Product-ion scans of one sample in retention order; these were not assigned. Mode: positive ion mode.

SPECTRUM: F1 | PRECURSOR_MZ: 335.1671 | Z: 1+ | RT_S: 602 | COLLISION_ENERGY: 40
> 131.0169:4
> 303.2169:38
> 321.2273:100
> 322.2301:5
> 335.1677:24

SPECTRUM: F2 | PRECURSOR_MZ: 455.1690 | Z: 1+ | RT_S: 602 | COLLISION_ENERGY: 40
> 90.9771:100
> 214.0697:8
> 214.1055:7
> 325.2112:58
> 387.1815:66
> 388.1857:6
> 437.2057:8
> 455.1637:52

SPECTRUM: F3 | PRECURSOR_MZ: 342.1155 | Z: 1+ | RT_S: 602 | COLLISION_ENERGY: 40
> 91.0572:1
> 178.0636:1
> 181.0498:1
> 283.2630:1
> 300.9442:1
> 300.9880:1
> 342.1159:100

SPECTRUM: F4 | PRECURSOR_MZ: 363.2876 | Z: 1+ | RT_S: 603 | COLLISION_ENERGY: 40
> 80.9483:3
> 90.9772:50
> 158.9642:24
> 214.7469:12
> 214.7725:4
> 226.9518:20
> 300.9718:5
> 336.2207:3
> 363.2873:100

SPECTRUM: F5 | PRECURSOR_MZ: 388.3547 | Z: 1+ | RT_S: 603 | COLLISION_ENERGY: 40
> 73.0474:1
> 81.0710:1
> 105.0702:1
> 182.8214:1
> 214.2586:5
> 250.0876:1
> 253.1935:1
> 269.9776:1
> 300.9749:1
> 310.3248:1
> 347.1512:1
> 356.0697:2
> 357.0679:1
> 388.3546:100

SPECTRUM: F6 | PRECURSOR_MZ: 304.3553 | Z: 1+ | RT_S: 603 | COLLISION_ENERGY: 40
> 110.8425:10
> 134.0713:12
> 215.0176:100
> 215.0446:60
> 300.9672:43

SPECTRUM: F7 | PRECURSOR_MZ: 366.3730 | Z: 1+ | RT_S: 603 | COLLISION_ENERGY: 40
> 56.9656:11
> 84.9602:59
> 318.2105:9
> 320.2266:27
> 321.2286:9
> 336.2211:16
> 338.2366:100
> 339.2401:14
> 366.3722:11

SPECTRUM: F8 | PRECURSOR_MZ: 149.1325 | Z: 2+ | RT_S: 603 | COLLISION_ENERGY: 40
> 62.4961:5
> 84.9603:100
> 102.9706:6

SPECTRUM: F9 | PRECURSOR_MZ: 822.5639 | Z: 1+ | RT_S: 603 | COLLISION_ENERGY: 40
> 67.0547:26
> 71.0736:17
> 79.0548:12
> 81.0704:26
> 86.0969:84
> 95.0858:17
> 146.9818:77
> 184.0742:16
> 300.9743:32
> 639.4947:100
> 640.5028:12
> 763.4877:86
> 764.4907:13
> 822.5568:77

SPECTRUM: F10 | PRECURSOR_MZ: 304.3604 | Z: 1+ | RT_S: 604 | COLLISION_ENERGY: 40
> 50.9126:9
> 79.9599:10
> 94.0861:10
> 215.1290:21
> 215.1542:100
> 274.2952:9
> 300.9393:17
> 300.9792:20

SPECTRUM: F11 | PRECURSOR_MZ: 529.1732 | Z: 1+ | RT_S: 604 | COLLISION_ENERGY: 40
> 90.9771:22
> 158.9643:4
> 198.9744:33
> 215.8688:13
> 226.9516:4
> 325.2112:100
> 393.1989:20
> 437.2033:33
> 461.1865:27

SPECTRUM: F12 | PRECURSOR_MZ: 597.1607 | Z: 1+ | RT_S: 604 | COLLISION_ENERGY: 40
> 90.9771:36
> 158.9643:9
> 226.9520:13
> 300.9510:4
> 325.2112:100
> 326.2151:6
> 393.1985:25
> 461.1866:35
> 529.2509:4

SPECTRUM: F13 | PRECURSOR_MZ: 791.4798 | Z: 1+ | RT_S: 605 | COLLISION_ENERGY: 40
> 124.9377:11
> 176.9923:6
> 184.0736:6
> 198.9745:100
> 216.9853:6
> 461.2047:5
> 791.4778:49

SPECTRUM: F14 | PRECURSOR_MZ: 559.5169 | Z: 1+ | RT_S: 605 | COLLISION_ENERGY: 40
> 215.0351:3
> 559.5167:100

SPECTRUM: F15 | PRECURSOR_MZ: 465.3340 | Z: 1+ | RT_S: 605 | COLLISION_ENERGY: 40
> 56.9655:16
> 205.0490:14
> 300.9744:66
> 319.1964:29
> 329.2078:17
> 337.2054:28
> 421.3073:53
> 429.2772:28
> 433.3499:71
> 437.3015:16
> 447.2846:100
> 451.1856:33

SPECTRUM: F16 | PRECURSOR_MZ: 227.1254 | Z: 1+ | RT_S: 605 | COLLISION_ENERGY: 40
> 90.9770:100
> 158.9641:18

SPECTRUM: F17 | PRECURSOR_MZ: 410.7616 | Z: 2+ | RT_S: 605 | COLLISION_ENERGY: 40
> 81.0703:12
> 86.0969:47
> 95.0860:11
> 124.9998:15
> 163.0153:18
> 317.1788:14
> 319.1944:100
> 320.1978:15
> 337.2050:70
> 338.2072:10
> 339.2206:14
> 502.3287:74
> 503.3329:18
> 504.3423:17

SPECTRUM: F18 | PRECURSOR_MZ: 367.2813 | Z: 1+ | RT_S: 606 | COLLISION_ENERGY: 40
> 56.9655:11
> 69.0703:5
> 84.9602:56
> 300.9469:7
> 303.2172:7
> 319.2137:6
> 321.2287:41
> 322.2286:5
> 337.2243:12
> 338.2375:7
> 339.2398:97
> 340.2386:6
> 350.3495:7
> 367.2821:100

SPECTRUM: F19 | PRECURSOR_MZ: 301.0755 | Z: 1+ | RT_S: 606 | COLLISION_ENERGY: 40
> 81.0705:2
> 216.0226:4
> 216.0617:5
> 245.0785:6
> 283.2832:9
> 284.2849:2
> 301.0784:100

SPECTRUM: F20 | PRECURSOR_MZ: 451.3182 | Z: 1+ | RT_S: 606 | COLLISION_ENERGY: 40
> 64.9782:1
> 80.9483:3
> 90.9769:1
> 149.1260:1
> 187.0756:1
> 300.9397:1
> 300.9810:2
> 325.2121:7
> 441.2237:1
> 451.3184:100

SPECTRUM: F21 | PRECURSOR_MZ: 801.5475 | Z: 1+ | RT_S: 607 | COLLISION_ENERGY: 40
> 60.0814:2
> 86.0969:14
> 89.0570:3
> 124.9373:4
> 124.9999:12
> 146.9818:2
> 184.0735:56
> 185.0771:6
> 216.7553:3
> 216.7809:9
> 300.9733:3
> 461.1984:4
> 462.2085:3
> 801.5486:100

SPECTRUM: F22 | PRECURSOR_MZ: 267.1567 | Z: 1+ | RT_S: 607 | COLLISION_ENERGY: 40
> 55.0548:3
> 56.0580:2
> 57.0705:3
> 69.0700:4
> 81.0700:3
> 82.0732:3
> 83.0857:3
> 84.0887:2
> 95.0853:3
> 97.1011:2
> 98.1048:2
> 136.0612:3
> 249.2472:4
> 267.1544:100

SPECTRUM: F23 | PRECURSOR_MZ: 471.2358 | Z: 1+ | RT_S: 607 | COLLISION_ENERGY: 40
> 62.9824:2
> 64.9781:1
> 90.9771:5
> 142.9385:23
> 213.9608:5
> 213.9977:2
> 220.9343:1
> 288.9204:2
> 300.9649:2
> 391.2800:3
> 403.1386:1
> 471.2365:100

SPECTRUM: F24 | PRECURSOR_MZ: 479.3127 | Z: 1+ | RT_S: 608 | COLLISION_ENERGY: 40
> 86.0970:36
> 90.9773:59
> 124.9384:38
> 217.1915:89
> 217.2186:100
> 300.9657:59
> 301.2003:38
> 316.2766:29
> 343.2234:32
> 435.3232:30
> 447.3245:74
> 461.2025:51
> 461.3014:41

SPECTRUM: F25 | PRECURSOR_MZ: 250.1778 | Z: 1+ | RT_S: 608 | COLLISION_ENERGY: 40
> 90.9770:1
> 111.1130:1
> 250.1777:100

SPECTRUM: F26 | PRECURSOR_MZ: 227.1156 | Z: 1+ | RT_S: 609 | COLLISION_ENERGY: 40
> 90.9770:100
> 158.9641:19

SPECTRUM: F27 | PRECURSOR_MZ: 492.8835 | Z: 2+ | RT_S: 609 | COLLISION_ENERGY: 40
> 90.9771:76
> 213.7887:7
> 213.8276:7
> 220.9347:54
> 288.9220:100
> 356.9094:9
> 413.3252:6

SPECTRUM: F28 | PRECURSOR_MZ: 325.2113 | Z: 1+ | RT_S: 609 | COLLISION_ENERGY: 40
> 216.0384:1
> 216.0647:2
> 300.9480:1
> 300.9833:1
> 311.1891:1
> 325.2112:100

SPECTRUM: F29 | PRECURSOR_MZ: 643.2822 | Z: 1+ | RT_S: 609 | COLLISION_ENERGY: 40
> 124.9379:9
> 286.9900:63
> 300.9427:4
> 463.2191:100
> 464.2223:8
> 643.2836:39

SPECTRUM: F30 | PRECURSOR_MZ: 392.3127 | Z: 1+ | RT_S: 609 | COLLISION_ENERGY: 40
> 56.9653:4
> 84.9602:19
> 96.9839:4
> 184.0637:3
> 266.1421:4
> 300.9824:3
> 325.2115:56
> 344.2269:6
> 346.2416:41
> 347.2449:6
> 362.2361:6
> 364.2523:59
> 365.2556:8
> 392.3124:100

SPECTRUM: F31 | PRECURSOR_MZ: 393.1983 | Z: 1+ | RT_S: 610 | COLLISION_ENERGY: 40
> 84.9603:6
> 90.9771:6
> 300.9650:11
> 325.2112:100
> 326.2139:11
> 347.2453:14
> 365.2552:21

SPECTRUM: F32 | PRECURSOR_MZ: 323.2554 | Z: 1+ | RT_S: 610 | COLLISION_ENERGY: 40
> 84.0038:1
> 121.1565:1
> 127.1437:1
> 192.0219:1
> 274.8306:1
> 300.9476:4
> 300.9882:2
> 309.2271:1
> 323.2555:100

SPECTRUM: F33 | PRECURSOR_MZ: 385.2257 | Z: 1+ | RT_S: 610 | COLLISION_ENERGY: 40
> 56.9655:26
> 71.9527:5
> 84.9602:13
> 214.0526:7
> 214.0791:10
> 295.1945:21
> 300.9615:5
> 313.2049:100
> 314.2079:12
> 327.2210:7
> 331.2154:35
> 339.2195:8
> 385.2259:52

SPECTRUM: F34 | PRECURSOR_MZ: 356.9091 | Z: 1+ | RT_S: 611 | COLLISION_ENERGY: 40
> 73.0474:13
> 90.9771:100
> 91.0579:11
> 107.0526:4
> 220.9348:52
> 287.0073:6
> 288.9220:65
> 300.9648:5

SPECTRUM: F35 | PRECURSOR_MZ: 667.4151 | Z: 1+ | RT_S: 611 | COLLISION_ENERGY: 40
> 85.1038:6
> 90.9771:17
> 95.0859:8
> 295.9715:7
> 300.9690:42
> 317.2070:8
> 319.1223:6
> 356.7784:8
> 558.9477:6
> 599.4283:100
> 600.4308:12
> 621.4058:18

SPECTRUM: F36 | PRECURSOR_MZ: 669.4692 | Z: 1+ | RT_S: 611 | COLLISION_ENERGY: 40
> 81.0702:2
> 93.0700:2
> 95.0861:2
> 136.0727:2
> 147.1754:2
> 154.1644:2
> 289.2161:2
> 300.9408:4
> 300.9830:5
> 317.2089:5
> 373.2337:2
> 420.6753:2
> 535.8402:2
> 669.4661:100

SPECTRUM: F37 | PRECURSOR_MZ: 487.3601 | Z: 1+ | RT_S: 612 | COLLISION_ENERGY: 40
> 90.9771:8
> 213.7926:1
> 213.8271:4
> 213.8669:4
> 213.9030:1
> 220.9350:3
> 288.9232:4
> 300.9651:2
> 305.1558:1
> 317.1773:7
> 349.1605:5
> 350.8922:7
> 375.1767:1
> 487.3610:100

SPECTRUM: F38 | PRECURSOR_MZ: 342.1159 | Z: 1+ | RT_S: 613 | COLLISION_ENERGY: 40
> 90.9772:2
> 283.2647:1
> 300.9645:2
> 342.1159:100

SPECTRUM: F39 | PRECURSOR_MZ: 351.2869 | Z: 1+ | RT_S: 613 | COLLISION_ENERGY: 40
> 56.9656:18
> 71.9526:6
> 90.9771:28
> 110.9757:5
> 282.9042:13
> 300.9830:5
> 319.1942:100
> 320.1949:12
> 337.2047:78
> 338.2434:12
> 351.2896:25

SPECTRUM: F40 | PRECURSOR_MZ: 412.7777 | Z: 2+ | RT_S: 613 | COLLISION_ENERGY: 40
> 86.0970:50
> 109.0652:10
> 125.0000:18
> 163.0156:17
> 189.0163:11
> 214.4834:12
> 301.1412:31
> 321.2101:76
> 322.2129:13
> 339.2207:100
> 340.2240:20
> 353.2369:12
> 504.3446:82
> 505.3477:26

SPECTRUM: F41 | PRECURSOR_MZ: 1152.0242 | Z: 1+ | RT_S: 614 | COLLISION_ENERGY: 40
> 187.8897:9
> 198.1883:8
> 300.8751:12
> 300.9399:25
> 300.9952:23
> 559.5183:100
> 560.5136:13
> 711.2927:10
> 712.1365:11
> 826.2568:10
> 1039.9077:12

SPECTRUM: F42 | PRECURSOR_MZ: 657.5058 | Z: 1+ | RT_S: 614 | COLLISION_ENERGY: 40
> 73.0538:3
> 79.0547:2
> 80.9480:3
> 81.0705:4
> 91.0541:2
> 95.0862:4
> 140.1631:2
> 181.7845:2
> 233.0760:4
> 300.9109:2
> 300.9807:4
> 526.7182:2
> 657.5112:100

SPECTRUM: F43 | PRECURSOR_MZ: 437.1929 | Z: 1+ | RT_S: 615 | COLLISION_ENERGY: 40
> 56.9564:1
> 64.9778:1
> 90.9771:6
> 95.0858:1
> 259.1576:1
> 300.9609:6
> 301.2111:12
> 303.1222:1
> 350.2511:1
> 367.0269:1
> 369.1961:2
> 405.4288:1
> 437.1915:100

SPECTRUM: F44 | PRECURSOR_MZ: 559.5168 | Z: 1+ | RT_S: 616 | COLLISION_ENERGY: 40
> 215.8345:2
> 559.5170:100

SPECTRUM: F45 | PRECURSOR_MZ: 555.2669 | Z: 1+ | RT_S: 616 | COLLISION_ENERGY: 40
> 90.9769:5
> 124.9375:13
> 198.9742:100
> 463.2189:98
> 464.2216:5
> 555.2653:85

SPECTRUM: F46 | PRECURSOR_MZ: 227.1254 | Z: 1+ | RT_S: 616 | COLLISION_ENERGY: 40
> 90.9770:100
> 158.9641:18
> 227.1250:5

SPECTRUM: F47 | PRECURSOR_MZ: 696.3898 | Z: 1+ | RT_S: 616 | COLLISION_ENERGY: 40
> 90.9771:9
> 166.0318:9
> 168.0112:7
> 194.0274:48
> 197.0128:6
> 220.9346:8
> 288.9215:7
> 297.0540:7
> 300.9547:13
> 446.3095:18
> 464.3227:18
> 549.3355:100
> 550.3361:12
> 621.3508:10

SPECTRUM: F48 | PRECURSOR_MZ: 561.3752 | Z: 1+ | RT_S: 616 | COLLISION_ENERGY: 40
> 90.9771:31
> 95.0857:2
> 177.0553:2
> 216.0484:5
> 216.0746:4
> 220.9348:16
> 249.1097:15
> 288.8853:2
> 288.9220:40
> 300.9615:2
> 305.1349:4
> 356.9100:3
> 561.3801:100

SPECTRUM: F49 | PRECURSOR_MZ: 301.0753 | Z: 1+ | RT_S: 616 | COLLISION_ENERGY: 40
> 245.0790:6
> 283.2827:4
> 301.0778:100

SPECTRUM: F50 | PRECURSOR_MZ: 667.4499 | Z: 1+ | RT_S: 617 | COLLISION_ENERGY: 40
> 56.9047:11
> 66.0160:10
> 68.9781:12
> 90.9773:24
> 98.9574:11
> 197.0273:11
> 271.3157:14
> 300.9474:35
> 300.9929:13
> 317.2086:24
> 373.2334:15
> 599.4288:100
> 600.4357:17
> 649.8312:14

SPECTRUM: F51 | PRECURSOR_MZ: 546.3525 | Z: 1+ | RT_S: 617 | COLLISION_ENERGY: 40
> 57.0343:6
> 57.0706:21
> 71.0737:6
> 71.0862:14
> 81.0705:5
> 85.1017:8
> 86.0970:38
> 95.0860:8
> 104.1074:6
> 146.9818:62
> 233.0760:9
> 341.3051:21
> 487.2794:74
> 546.3460:100

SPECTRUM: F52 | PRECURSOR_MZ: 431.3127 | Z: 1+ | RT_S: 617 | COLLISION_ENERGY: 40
> 90.9770:98
> 158.9641:42
> 226.9515:100
> 431.3128:21

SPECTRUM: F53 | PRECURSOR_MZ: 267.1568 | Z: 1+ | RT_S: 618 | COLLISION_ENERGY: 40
> 61.8983:2
> 62.9824:2
> 64.9778:2
> 71.0854:2
> 81.0704:2
> 83.0858:2
> 97.9992:2
> 136.0612:4
> 181.0107:2
> 235.1289:3
> 267.1543:100

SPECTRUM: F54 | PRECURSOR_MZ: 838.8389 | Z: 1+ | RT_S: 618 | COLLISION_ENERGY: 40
> 84.9667:10
> 86.0968:18
> 90.9768:16
> 146.9817:21
> 184.0741:29
> 226.9505:10
> 290.0588:11
> 300.9593:100
> 430.9105:19
> 500.3176:16
> 710.5887:19
> 710.7264:23

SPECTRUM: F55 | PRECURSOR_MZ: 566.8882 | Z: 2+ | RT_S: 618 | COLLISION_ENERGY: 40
> 90.9771:79
> 158.9641:61
> 226.9515:100
> 282.2776:5
> 283.2819:5
> 294.9393:11
> 311.3126:5
> 362.9263:42
> 430.9136:7

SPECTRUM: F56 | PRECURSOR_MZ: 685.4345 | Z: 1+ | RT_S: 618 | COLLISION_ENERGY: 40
> 55.0083:27
> 73.0322:27
> 73.0473:32
> 91.0575:44
> 120.8605:29
> 213.7717:100
> 219.9454:26
> 300.9387:65
> 300.9808:84
> 409.9379:31
> 429.0896:29
> 597.3809:30
> 617.5013:74

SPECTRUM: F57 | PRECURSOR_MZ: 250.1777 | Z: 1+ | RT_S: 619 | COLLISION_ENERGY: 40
> 90.9769:2
> 167.0850:1
> 215.8018:10
> 250.1774:100

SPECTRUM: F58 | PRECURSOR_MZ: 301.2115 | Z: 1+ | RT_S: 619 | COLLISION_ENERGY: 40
> 216.1860:3
> 220.1706:1
> 245.0789:2
> 270.2788:3
> 301.2108:100

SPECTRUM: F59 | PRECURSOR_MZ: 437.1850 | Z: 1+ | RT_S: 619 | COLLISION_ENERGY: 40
> 90.9771:38
> 301.2113:100
> 302.2153:7
> 369.1989:19
> 437.1913:64

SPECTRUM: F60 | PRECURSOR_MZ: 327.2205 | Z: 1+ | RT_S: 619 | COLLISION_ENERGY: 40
> 56.9655:20
> 295.1945:18
> 313.2047:100
> 314.2084:10
> 327.2205:11

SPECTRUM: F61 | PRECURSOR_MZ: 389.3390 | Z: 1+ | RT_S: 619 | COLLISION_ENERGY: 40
> 62.9824:7
> 64.9781:2
> 73.0475:2
> 91.0579:2
> 102.9769:4
> 120.9874:10
> 137.0599:6
> 184.8904:3
> 214.8691:21
> 269.2468:2
> 300.9446:3
> 300.9844:3
> 357.0688:3
> 389.3394:100

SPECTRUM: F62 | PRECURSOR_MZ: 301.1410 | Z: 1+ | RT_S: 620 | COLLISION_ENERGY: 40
> 245.0791:2
> 301.1422:100

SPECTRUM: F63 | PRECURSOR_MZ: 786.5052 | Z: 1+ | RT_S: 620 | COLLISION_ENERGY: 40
> 86.0969:22
> 124.9999:19
> 184.0732:100

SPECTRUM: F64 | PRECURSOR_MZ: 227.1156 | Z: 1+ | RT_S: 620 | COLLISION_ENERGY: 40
> 90.9770:100
> 158.9641:19

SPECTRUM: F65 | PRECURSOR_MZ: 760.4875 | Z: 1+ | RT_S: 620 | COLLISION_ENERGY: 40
> 86.0969:20
> 124.9999:16
> 184.0732:100
> 437.2038:6

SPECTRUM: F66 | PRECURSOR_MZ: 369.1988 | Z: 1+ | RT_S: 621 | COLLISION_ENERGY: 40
> 90.9772:17
> 215.1260:4
> 301.2114:100
> 302.2148:9

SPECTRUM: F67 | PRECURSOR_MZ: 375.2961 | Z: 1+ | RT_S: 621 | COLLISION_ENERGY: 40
> 77.0090:5
> 213.7747:5
> 279.2167:8
> 295.2116:4
> 297.2270:8
> 315.2376:59
> 316.2396:11
> 329.1774:13
> 329.2518:9
> 333.2481:100
> 334.2504:18
> 347.1885:6
> 347.2637:12

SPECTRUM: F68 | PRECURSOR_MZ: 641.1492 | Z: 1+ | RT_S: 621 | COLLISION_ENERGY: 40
> 90.9771:95
> 158.9640:15
> 226.9515:25
> 300.9400:5
> 300.9794:6
> 301.2112:100
> 369.1986:16
> 437.1866:70
> 573.4169:16

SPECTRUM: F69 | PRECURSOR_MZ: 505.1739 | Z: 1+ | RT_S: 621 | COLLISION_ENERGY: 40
> 56.0507:5
> 71.0737:5
> 86.0969:22
> 90.9771:52
> 125.0000:10
> 158.9643:10
> 163.0157:8
> 213.8084:41
> 226.9527:9
> 300.9548:9
> 301.0592:5
> 301.2115:100
> 369.1992:41
> 437.1864:50

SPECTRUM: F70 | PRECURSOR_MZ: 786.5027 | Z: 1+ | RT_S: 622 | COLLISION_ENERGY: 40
> 86.0969:21
> 125.0000:16
> 184.0732:100

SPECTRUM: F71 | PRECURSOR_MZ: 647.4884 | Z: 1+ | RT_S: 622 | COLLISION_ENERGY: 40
> 90.9771:7
> 301.2113:100
> 302.2146:8
> 369.1989:9
> 579.4334:21

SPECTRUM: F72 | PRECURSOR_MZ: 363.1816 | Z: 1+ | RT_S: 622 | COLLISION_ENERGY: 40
> 60.9584:8
> 90.9771:100
> 158.9642:53
> 216.1615:7
> 216.1879:7
> 226.9518:43
> 299.1890:7
> 317.1980:37
> 335.2083:11
> 363.1781:17

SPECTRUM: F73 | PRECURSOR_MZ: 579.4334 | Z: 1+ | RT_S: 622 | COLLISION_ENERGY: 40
> 301.2112:100
> 579.4339:9

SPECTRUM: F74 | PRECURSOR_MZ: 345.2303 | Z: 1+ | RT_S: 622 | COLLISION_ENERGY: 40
> 56.9655:12
> 62.9824:11
> 116.9843:10
> 174.9908:15
> 189.0068:12
> 214.1579:56
> 214.1838:28
> 295.1956:28
> 300.9661:22
> 313.2049:100
> 317.2343:25
> 331.1774:8
> 331.2162:34
> 335.2476:57

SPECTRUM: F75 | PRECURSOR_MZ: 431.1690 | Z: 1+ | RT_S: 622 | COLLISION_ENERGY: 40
> 90.9771:100
> 158.9641:15
> 226.9515:35
> 301.2114:24
> 431.1691:28

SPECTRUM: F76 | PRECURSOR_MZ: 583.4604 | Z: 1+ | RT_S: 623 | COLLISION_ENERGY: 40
> 56.9655:14
> 295.1944:22
> 313.2045:100
> 327.2208:7
> 331.2152:31
> 551.4371:5

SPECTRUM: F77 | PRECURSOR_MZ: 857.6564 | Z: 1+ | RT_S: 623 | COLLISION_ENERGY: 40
> 301.2113:100
> 579.4335:47
> 857.6541:23

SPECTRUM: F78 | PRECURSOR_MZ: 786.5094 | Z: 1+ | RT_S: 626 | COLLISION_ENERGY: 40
> 86.0969:19
> 124.9999:16
> 184.0731:100

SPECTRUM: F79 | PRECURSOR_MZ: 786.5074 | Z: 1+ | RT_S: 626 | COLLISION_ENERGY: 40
> 86.0969:22
> 124.9999:17
> 184.0732:100

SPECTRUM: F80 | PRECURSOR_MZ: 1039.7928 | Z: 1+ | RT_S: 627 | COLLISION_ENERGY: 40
> 124.9376:5
> 188.0444:6
> 215.9389:27
> 300.9793:5
> 437.2039:11
> 438.2059:5
> 447.2866:100
> 447.3586:5
> 760.4810:6
> 761.4911:14

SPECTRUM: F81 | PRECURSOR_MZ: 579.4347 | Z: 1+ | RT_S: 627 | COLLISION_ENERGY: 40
> 301.2114:100
> 579.4272:11

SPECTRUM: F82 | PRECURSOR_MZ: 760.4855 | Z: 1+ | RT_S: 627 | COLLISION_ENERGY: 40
> 86.0969:20
> 124.9375:20
> 124.9999:18
> 142.9479:4
> 184.0732:100
> 437.2036:48
> 760.4781:27

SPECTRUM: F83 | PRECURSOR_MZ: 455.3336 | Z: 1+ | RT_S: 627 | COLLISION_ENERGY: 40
> 136.9313:1
> 154.9422:1
> 172.9528:1
> 214.1718:2
> 214.1979:3
> 300.9772:1
> 387.2844:1
> 437.2034:1
> 455.3345:100

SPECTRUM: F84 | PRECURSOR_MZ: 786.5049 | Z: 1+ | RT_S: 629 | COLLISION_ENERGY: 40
> 86.0969:20
> 124.9999:17
> 184.0732:100

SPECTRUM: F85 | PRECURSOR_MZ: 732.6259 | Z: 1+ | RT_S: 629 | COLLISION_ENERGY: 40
> 86.0969:22
> 124.9999:17
> 184.0734:100
> 306.2768:19
> 449.3382:13

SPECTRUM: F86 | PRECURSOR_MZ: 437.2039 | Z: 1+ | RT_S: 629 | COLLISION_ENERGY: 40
> 90.9771:13
> 124.9376:7
> 300.9798:1
> 301.2113:34
> 302.2148:3
> 369.1992:6
> 437.2015:100

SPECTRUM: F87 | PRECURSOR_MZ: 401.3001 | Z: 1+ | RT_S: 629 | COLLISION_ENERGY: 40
> 56.9654:3
> 84.9602:22
> 323.2446:4
> 339.2393:2
> 340.2521:3
> 341.2557:23
> 342.2562:2
> 359.2668:3
> 368.2478:2
> 369.2506:32
> 370.2492:3
> 387.2601:3
> 401.3002:100

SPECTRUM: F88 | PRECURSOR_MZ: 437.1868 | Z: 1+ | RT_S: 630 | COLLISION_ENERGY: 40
> 90.9772:39
> 124.9377:34
> 180.9651:5
> 300.9621:7
> 301.2115:100
> 302.2141:6
> 307.2796:9
> 369.1990:17
> 405.2776:12

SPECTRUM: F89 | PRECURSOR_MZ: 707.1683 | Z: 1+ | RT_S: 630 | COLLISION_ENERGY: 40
> 86.0970:2
> 184.0734:10
> 226.9023:2
> 300.9345:3
> 300.9757:14
> 482.4596:2
> 707.1688:100

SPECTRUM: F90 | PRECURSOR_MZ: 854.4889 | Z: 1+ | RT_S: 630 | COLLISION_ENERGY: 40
> 81.0709:9
> 124.9376:27
> 167.9796:31
> 185.9914:10
> 300.9553:54
> 325.2107:10
> 327.2253:9
> 439.2169:8
> 441.2372:8
> 461.2056:11
> 463.2199:10
> 710.7671:20
> 786.4994:100
> 787.5139:14

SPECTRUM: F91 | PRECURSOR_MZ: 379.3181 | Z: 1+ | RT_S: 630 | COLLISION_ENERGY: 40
> 57.0706:1
> 90.9776:1
> 106.9508:1
> 112.0285:1
> 172.9774:1
> 214.9937:2
> 215.0186:7
> 296.7021:1
> 300.9708:3
> 311.1271:1
> 338.1325:1
> 379.3198:100

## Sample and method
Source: Triticum aestivum
Acquired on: Thermo Q Exactive HF-X Orbitrap
Extract: 80% methanol
Material: grain
Strain: Zhengmai 7698
Method: positive polarity, C18
Sample: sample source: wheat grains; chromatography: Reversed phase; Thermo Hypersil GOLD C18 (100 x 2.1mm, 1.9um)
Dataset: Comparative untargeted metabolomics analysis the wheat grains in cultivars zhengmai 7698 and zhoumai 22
